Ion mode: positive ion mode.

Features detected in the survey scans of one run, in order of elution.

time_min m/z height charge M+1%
10.58 112.967 1.1e1 - -
10.58 117.956 6.1e0 - -
10.58 199.990 6.1e0 - -
10.60 731.288 1.1e1 - -
10.60 101.073 9.1e0 - -
10.60 125.978 7.9e0 - -
10.60 303.893 5.4e0 - -
10.60 494.293 2.0e0 - -
10.60 172.000 6.1e0 - -
10.61 100.012 7.1e0 - -
10.62 156.974 1.1e1 - -
10.63 157.027 2.0e0 - -
10.64 115.965 1.6e1 - -
10.64 243.217 8.9e0 - -
10.64 102.510 3.0e0 - -
10.65 111.521 2.0e1 - -
10.65 140.994 1.2e1 - -
10.65 114.972 6.9e0 - -
10.65 102.132 6.1e0 - -
10.65 141.960 3.8e1 - -
10.65 492.268 1.8e1 - -
10.67 100.016 9.1e0 - -
10.68 182.990 1.2e1 - -
10.68 102.093 5.1e0 - -
10.68 287.622 4.1e0 - -
10.68 702.313 3.0e0 - -
10.70 102.010 4.1e0 - -
10.70 100.974 2.0e0 - -
10.71 153.985 8.1e0 - -
10.71 113.016 1.4e1 - -
10.71 112.962 1.2e1 - -
10.71 149.949 5.1e0 - -
10.71 102.034 4.5e0 - -
10.72 368.142 6.1e0 - -
10.72 185.985 4.1e0 - -
10.73 115.966 2.2e1 - -
10.73 699.360 1.8e1 - -
10.74 184.985 2.0e1 - -
10.75 354.280 2.0e1 - -
10.75 677.361 3.0e0 - -
10.75 112.858 3.0e0 - -
10.76 366.152 3.0e0 - -
10.77 367.144 9.1e0 - -
10.77 144.988 5.2e0 - -
10.78 476.281 3.3e1 - -
10.78 102.088 5.1e0 - -
10.80 128.953 2.9e1 - -
10.80 101.514 4.1e0 - -
10.81 699.373 2.3e1 - -
10.81 113.014 1.4e1 - -
10.82 101.074 1.0e1 - -
10.82 242.883 5.1e0 - -
10.82 127.967 4.1e0 - -
10.83 278.219 2.4e1 - -
10.83 117.961 1.0e1 - -
10.83 306.893 4.1e0 - -
10.85 100.010 7.1e0 - -
10.87 577.293 1.0e1 - -
10.87 354.943 4.1e0 - -
10.87 114.971 9.1e0 - -
10.88 241.891 2.1e1 - -
10.88 154.991 1.8e1 - -
10.88 171.999 9.0e0 - -
10.88 236.938 8.1e0 - -
10.88 101.013 5.1e0 - -
10.88 102.511 3.7e0 - -
10.89 130.969 2.8e1 - -
10.89 110.522 5.1e0 - -
10.91 117.966 1.1e1 - -
10.93 130.015 7.1e0 - -
10.93 142.967 7.1e0 - -
10.93 109.103 3.3e0 - -
10.94 184.982 1.8e1 - -
10.94 158.005 1.5e1 - -
10.94 559.166 7.1e0 - -
10.94 137.991 4.8e0 - -
10.94 245.877 4.1e0 - -
10.95 128.956 3.7e1 - -
10.95 110.020 3.3e1 - -
10.95 278.221 1.8e1 - -
10.95 154.995 1.4e1 - -
10.95 274.850 4.1e0 - -
10.96 112.966 9.1e0 - -
10.96 109.025 3.0e0 - -
10.97 100.510 3.5e1 - -
10.97 159.967 8.1e0 - -
10.97 258.879 7.7e0 - -
10.97 114.975 7.1e0 - -
10.97 108.969 2.0e0 - -
10.98 505.264 3.0e1 - -
10.98 140.998 1.7e1 - -
10.98 153.991 9.5e0 - -
10.98 130.009 6.4e0 - -
10.98 279.228 5.1e0 - -
10.98 119.954 2.0e0 - -
10.99 100.969 3.0e0 - -
11.00 186.962 3.9e1 - -
11.00 145.937 6.3e0 - -
11.02 139.992 3.0e1 - -
11.02 102.125 6.1e0 - -
